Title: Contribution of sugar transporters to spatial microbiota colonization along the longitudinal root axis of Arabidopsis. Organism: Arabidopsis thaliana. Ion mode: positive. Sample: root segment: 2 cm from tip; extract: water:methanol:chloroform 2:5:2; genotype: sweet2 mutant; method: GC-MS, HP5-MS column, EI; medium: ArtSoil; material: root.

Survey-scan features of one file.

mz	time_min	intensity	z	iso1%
129.1	13.56	3.3e4	-	-
257.1	13.56	3.2e4	-	-
130.1	13.56	2.9e4	-	-
344.2	13.56	2.0e4	-	-
272.1	13.56	1.8e4	-	-
127.0	13.56	1.6e4	-	-
140.0	13.56	1.6e4	-	-
83.1	13.56	1.6e4	-	-
232.1	13.57	4.6e4	1	22
218.1	13.57	8.4e4	-	-
219.1	13.57	3.2e4	-	-
217.1	13.58	2.5e5	-	-
305.1	13.58	1.6e4	1	28
191.1	13.58	1.5e4	1	22
450.2	13.58	2.3e4	1	46
292.1	13.62	2.8e4	1	30
295.1	13.69	2.6e4	1	27
292.1	13.75	1.9e4	1	31
334.2	13.85	2.8e4	1	30
204.1	13.87	3.0e4	1	22
204.1	13.97	1.8e4	1	25
73.1	14.01	1.1e5	1	10
257.0	14.01	1.6e4	1	26
273.1	14.01	2.0e5	1	21
347.1	14.01	4.7e4	1	31
375.1	14.01	4.7e4	1	29
363.2	14.01	4.5e4	1	31
211.0	14.01	2.6e4	1	16
149.0	14.01	2.4e4	1	13
465.2	14.01	2.2e4	1	36
305.1	14.01	1.7e4	1	31
183.0	14.01	1.6e4	1	20
258.2	14.08	3.3e4	1	21
285.2	14.09	2.1e4	1	23
117.0	14.09	2.0e4	-	-
217.1	14.10	1.6e4	-	-
73.1	14.29	2.5e5	1	10
173.0	14.29	1.6e5	1	16
157.0	14.29	1.2e5	1	14
316.1	14.29	1.1e5	1	24
290.1	14.29	7.2e4	1	25
245.1	14.29	6.5e4	-	-
129.0	14.29	3.8e4	-	-
133.0	14.29	3.5e4	1	15
246.1	14.29	2.5e4	-	-
103.0	14.29	2.1e4	1	12
117.0	14.29	2.0e4	1	15
231.1	14.29	1.9e4	-	-
89.0	14.29	1.8e4	1	12
217.1	14.29	1.7e4	-	-
228.1	14.44	2.8e4	1	23
129.0	14.44	1.6e4	-	-
157.0	14.50	2.1e4	1	15
316.1	14.50	1.7e4	1	25
173.0	14.51	3.0e4	1	16
217.1	14.53	2.1e5	1	22
307.1	14.53	1.7e5	1	29
103.1	14.53	1.6e5	1	9
73.1	14.53	1.6e5	1	9
277.1	14.53	3.4e4	1	29
133.0	14.53	2.5e4	1	17
189.0	14.53	2.3e4	-	-
205.1	14.53	2.2e4	1	23
364.2	14.53	2.1e4	1	33
117.0	14.53	1.6e4	1	14
275.1	14.59	1.8e4	1	31
205.1	14.59	3.3e4	1	23
219.1	14.59	1.7e4	-	-
157.0	14.59	1.5e4	-	-
261.1	14.60	3.6e4	-	-
146.1	14.60	2.7e4	-	-
131.0	14.60	2.0e4	-	-
190.1	14.60	1.8e4	-	-
130.0	14.60	1.7e4	-	-
204.1	14.60	1.5e4	-	-
331.2	14.60	2.9e5	1	30
73.1	14.60	2.7e5	1	11
188.1	14.60	1.0e5	-	-
431.2	14.60	8.0e4	1	40
446.2	14.60	7.7e4	1	38
187.1	14.60	7.5e4	-	-
243.1	14.60	6.5e4	1	28
189.1	14.60	6.2e4	-	-
100.0	14.60	5.4e4	-	-
201.1	14.60	4.0e4	-	-
316.1	14.60	3.3e4	-	-
171.1	14.60	2.9e4	-	-
357.1	14.60	2.6e4	-	-
173.1	14.60	2.5e4	-	-
356.2	14.60	2.2e4	-	-
330.1	14.60	2.2e4	-	-
133.0	14.60	2.1e4	1	18
245.1	14.60	2.0e4	-	-
117.0	14.60	1.6e4	-	-
172.1	14.60	1.6e4	-	-
258.1	14.60	1.5e4	-	-
262.1	14.60	1.7e4	-	-
217.1	14.61	1.7e5	1	20
307.2	14.61	1.3e5	1	29
103.1	14.61	1.1e5	1	10
277.1	14.61	2.5e4	1	28
364.2	14.61	1.6e4	-	-
518.3	14.64	3.3e4	1	49
428.2	14.64	2.1e4	1	44
191.1	14.68	2.4e4	1	19
73.1	14.75	1.0e6	1	9
160.1	14.75	7.5e5	1	17
103.1	14.75	2.5e5	1	10
157.1	14.75	2.3e5	1	20
129.0	14.75	2.0e5	-	-
117.0	14.75	1.7e5	1	11
189.1	14.75	1.4e5	-	-
133.0	14.75	1.4e5	1	14
89.0	14.75	5.9e4	1	9
130.1	14.75	4.4e4	-	-
216.1	14.75	4.1e4	-	-
100.0	14.75	2.5e4	-	-
175.0	14.75	1.8e4	1	22
173.1	14.75	1.8e4	-	-
114.0	14.75	1.7e4	-	-
172.1	14.75	1.6e4	-	-
102.1	14.75	1.5e4	-	-
319.2	14.75	2.2e6	1	31
205.1	14.75	1.4e6	1	20
147.1	14.75	8.9e5	1	16
217.1	14.75	6.3e5	1	22
229.1	14.75	1.9e5	1	27
204.1	14.75	1.4e5	-	-
307.1	14.75	9.0e4	1	28
291.1	14.75	8.7e4	1	33
191.1	14.75	8.1e4	1	18
231.1	14.75	7.6e4	-	-
277.1	14.75	7.1e4	-	-
305.1	14.75	7.0e4	-	-
364.2	14.75	6.7e4	-	-
274.1	14.75	5.2e4	-	-
262.1	14.75	5.0e4	1	25
131.0	14.75	4.8e4	-	-
233.1	14.75	4.2e4	-	-
201.1	14.75	3.8e4	-	-
190.1	14.75	3.7e4	-	-
221.1	14.75	3.5e4	1	25
163.0	14.75	3.5e4	1	16
365.2	14.75	3.2e4	-	-
306.1	14.75	3.1e4	-	-
143.0	14.75	2.9e4	-	-
234.1	14.75	2.7e4	-	-
300.1	14.75	2.5e4	1	30
232.1	14.75	2.4e4	-	-
278.1	14.75	2.4e4	-	-
101.0	14.75	2.4e4	-	-
177.1	14.75	2.3e4	1	19
244.1	14.75	2.3e4	-	-
374.2	14.75	2.3e4	1	32
246.1	14.75	2.2e4	-	-
269.1	14.75	2.1e4	-	-
203.1	14.75	2.1e4	-	-
376.2	14.75	2.1e4	1	33
343.1	14.75	1.8e4	-	-
275.1	14.75	1.7e4	-	-
210.1	14.75	1.7e4	1	18
366.2	14.75	1.5e4	1	32
149.0	14.91	2.2e4	1	11
319.2	14.91	3.4e5	1	30
205.1	14.91	2.4e5	1	20
73.1	14.91	2.2e5	1	9
160.1	14.91	1.1e5	1	19
217.1	14.91	9.7e4	1	22
103.1	14.91	7.6e4	1	11
157.0	14.91	4.4e4	1	15
129.0	14.91	4.1e4	-	-
133.0	14.91	3.6e4	1	15
229.1	14.91	3.4e4	-	-
117.0	14.91	3.2e4	1	12
204.1	14.91	2.7e4	-	-
189.1	14.91	2.6e4	-	-
233.1	14.91	1.7e4	-	-
307.1	14.91	1.6e4	1	33
218.1	14.95	3.7e4	1	21
277.1	15.00	1.0e5	1	24
73.1	15.00	8.3e4	1	9
103.1	15.00	6.7e4	1	11
187.1	15.00	6.7e4	1	16
247.1	15.00	6.3e4	1	24
157.1	15.00	5.8e4	-	-
117.1	15.00	5.5e4	1	13
158.1	15.00	1.7e4	-	-
131.0	15.00	1.6e4	-	-
406.2	15.00	2.7e4	1	37
374.1	15.07	1.9e4	1	34
156.1	15.13	3.8e4	1	15
217.1	15.17	1.5e4	1	22
156.0	15.26	1.5e4	1	16
204.1	15.34	7.2e4	1	24
191.1	15.34	3.5e4	1	21
217.1	15.34	3.3e4	-	-
293.2	15.44	4.0e4	1	25
117.1	15.53	1.6e4	1	13
73.1	15.55	6.7e4	-	-
292.1	15.55	5.9e4	1	28
217.1	15.55	4.4e4	1	20
319.2	15.55	3.8e4	1	29
205.1	15.55	3.4e4	1	20
305.1	15.55	2.7e4	1	30
333.1	15.55	2.1e4	1	35
103.0	15.55	1.6e4	-	-
83.1	15.63	2.3e4	-	-
98.1	15.63	1.9e4	-	-
313.3	15.63	6.4e5	1	25
117.0	15.63	4.9e5	1	10
73.1	15.63	2.9e5	1	11
132.0	15.63	2.6e5	-	-
75.0	15.63	2.1e5	1	8
129.0	15.63	2.0e5	1	14
145.1	15.63	1.6e5	1	15
131.0	15.63	7.8e4	-	-
328.3	15.63	6.3e4	1	28
201.1	15.63	6.0e4	1	18
133.0	15.63	5.5e4	-	-
69.1	15.63	3.7e4	-	-
285.2	15.63	3.6e4	1	25
269.2	15.63	3.5e4	1	24
116.1	15.63	2.7e4	-	-
97.1	15.63	2.2e4	-	-
187.1	15.63	2.2e4	-	-
185.1	15.63	2.2e4	1	15
95.1	15.63	2.2e4	-	-
159.1	15.63	1.9e4	1	18
81.1	15.63	1.9e4	-	-
143.0	15.63	1.8e4	-	-
243.1	15.64	2.1e4	1	24
361.2	15.64	2.5e4	1	30
259.1	15.94	2.9e4	1	22
189.1	15.94	1.6e4	1	23
258.1	16.00	3.9e4	1	25
322.1	16.09	1.8e4	1	32
103.0	16.10	3.1e4	1	13
205.1	16.10	3.6e4	1	24
319.1	16.10	2.5e4	1	32
73.1	16.10	1.2e5	1	10
129.0	16.10	2.4e4	1	16
207.0	16.10	1.6e4	1	24
217.1	16.10	1.3e5	-	-
204.1	16.10	4.7e4	-	-
218.1	16.10	3.6e4	-	-
169.0	16.10	2.0e4	1	19
243.1	16.10	1.7e4	1	26
361.2	16.11	9.7e4	1	33
271.1	16.11	2.0e4	1	25
191.1	16.11	1.6e4	1	19
133.0	16.24	1.6e4	1	16
305.1	16.24	1.6e5	1	30
217.1	16.24	1.5e5	1	19
73.1	16.24	8.9e4	1	9
191.1	16.24	7.4e4	1	17
319.1	16.24	3.8e4	-	-
265.1	16.24	3.7e4	1	25
204.1	16.24	3.0e4	-	-
129.0	16.24	1.7e4	1	15
320.1	16.24	1.7e4	-	-
318.1	16.25	8.0e4	-	-
432.2	16.25	1.6e4	-	-
327.3	16.44	1.7e4	1	26
333.1	16.97	2.2e4	1	30
357.2	16.99	2.9e4	1	35
73.1	17.05	3.6e5	1	10
131.0	17.05	1.0e5	-	-
69.1	17.05	5.5e4	-	-
83.1	17.05	3.7e4	-	-
116.0	17.05	3.5e4	-	-
81.1	17.05	2.6e4	-	-
84.1	17.05	1.6e4	-	-
341.3	17.06	9.5e5	1	26
117.0	17.06	6.8e5	1	10
132.1	17.06	4.0e5	-	-
129.0	17.06	2.8e5	1	14
145.1	17.06	2.7e5	1	14
75.0	17.06	2.6e5	1	8
356.3	17.06	1.3e5	1	29
201.1	17.06	1.0e5	1	18
133.0	17.06	9.0e4	-	-
313.2	17.06	6.0e4	1	26
297.3	17.06	5.2e4	1	27
97.1	17.06	3.6e4	-	-
257.2	17.06	3.5e4	1	23
187.1	17.06	3.5e4	-	-
185.1	17.06	3.4e4	1	16
95.1	17.06	3.1e4	-	-
159.1	17.06	3.0e4	1	16
98.1	17.06	2.9e4	-	-
143.0	17.06	2.4e4	-	-
134.0	17.06	2.2e4	-	-
71.1	17.06	2.1e4	-	-
111.1	17.06	2.0e4	-	-
243.2	17.06	2.0e4	1	29
67.1	17.06	1.9e4	-	-
171.1	17.06	1.9e4	1	20
271.2	17.06	1.7e4	1	26
85.1	17.06	1.5e4	-	-
227.0	17.09	2.9e4	1	23
315.1	17.09	2.2e4	1	27
299.1	17.10	3.6e4	1	26
211.0	17.10	2.0e4	1	15
414.2	17.12	4.5e4	1	39
333.1	17.20	2.4e4	-	-
73.1	17.92	3.8e4	1	11
299.1	17.92	3.0e4	1	25
387.1	17.92	2.6e4	1	32
204.1	19.01	1.5e4	1	25
217.1	19.96	5.6e5	1	23
73.1	19.96	4.1e5	1	9
147.1	19.96	2.7e5	1	16
271.1	19.96	2.1e5	1	25
169.1	19.96	1.8e5	1	15
103.0	19.96	1.3e5	1	10
243.1	19.96	1.2e5	1	24
129.0	19.96	1.2e5	1	14
319.1	19.96	1.0e5	-	-
191.1	19.96	8.6e4	1	19
331.1	19.96	4.9e4	1	34
205.1	19.96	4.7e4	1	25
221.1	19.96	4.5e4	1	23
230.1	19.96	4.4e4	-	-
189.0	19.96	4.1e4	1	23
257.1	19.96	3.5e4	1	25
229.1	19.96	3.3e4	-	-
133.0	19.96	3.3e4	1	14
117.0	19.96	3.1e4	1	11
157.0	19.96	3.0e4	1	17
231.1	19.96	2.8e4	-	-
143.0	19.96	2.1e4	1	14
155.0	19.96	2.1e4	-	-
259.1	19.96	2.0e4	1	24
291.1	19.96	1.5e4	-	-
345.1	19.96	1.5e4	-	-
361.2	19.96	1.7e6	1	33
437.2	19.96	2.7e5	1	40
451.2	19.96	1.1e5	1	43
204.1	19.96	5.4e4	-	-
320.2	19.96	3.8e4	-	-
355.1	19.96	3.3e4	1	36
281.0	19.96	2.5e4	1	29
429.1	19.96	2.5e4	1	43
305.1	19.96	2.2e4	-	-
203.1	19.96	1.9e4	-	-
215.1	19.96	1.8e4	-	-
321.1	19.96	1.7e4	1	29
239.2	20.02	1.6e4	1	19
239.2	20.11	2.3e4	1	18
204.1	20.11	2.7e4	1	23
217.1	20.11	1.7e4	-	-
185.1	20.57	4.6e4	1	12
361.2	20.58	2.0e4	1	33
204.1	20.67	1.9e4	-	-
361.2	20.67	1.7e4	1	34
281.0	20.74	3.1e4	1	29
221.1	20.74	3.0e4	1	24
73.1	20.74	3.0e4	-	-
355.1	20.74	3.0e4	1	37
429.1	20.74	2.5e4	1	44
267.2	21.12	2.3e4	1	22
201.1	21.19	1.6e4	1	19
73.1	21.20	3.4e4	-	-
267.2	21.20	2.7e4	1	21
281.0	21.47	4.5e4	1	30
221.1	21.47	4.4e4	1	24
73.0	21.47	3.5e4	-	-
355.1	21.47	4.5e4	1	35
429.1	21.47	3.0e4	1	46
217.1	21.63	2.2e4	-	-
191.0	21.63	2.2e4	-	-
73.1	21.95	4.7e4	-	-
324.1	21.95	3.4e4	1	29
217.1	21.95	3.0e4	1	25
361.2	21.95	2.9e4	1	36
204.1	21.99	1.5e5	1	20
191.0	21.99	3.1e4	1	20
217.1	21.99	3.0e4	-	-
217.1	22.15	1.8e4	-	-
354.2	22.15	1.7e4	-	-
73.1	22.15	5.7e4	1	13
295.1	22.15	2.1e4	1	32
355.1	22.15	6.0e4	1	38
221.1	22.15	5.7e4	1	24
281.0	22.15	5.5e4	1	30
429.1	22.15	4.2e4	1	42
341.0	22.15	1.6e4	-	-
361.2	22.18	1.8e4	1	30
221.1	22.87	4.1e4	1	25
281.0	22.88	4.7e4	1	30
355.1	22.88	4.2e4	1	33
429.1	22.88	2.8e4	1	44
221.1	23.70	3.3e4	1	25
355.1	23.70	3.2e4	1	35
429.1	23.71	2.1e4	1	44
81.1	23.92	1.9e4	-	-
105.1	23.92	1.7e4	-	-
149.1	23.92	1.7e4	1	18
396.4	23.92	7.8e4	1	32
357.4	23.92	7.6e4	1	26
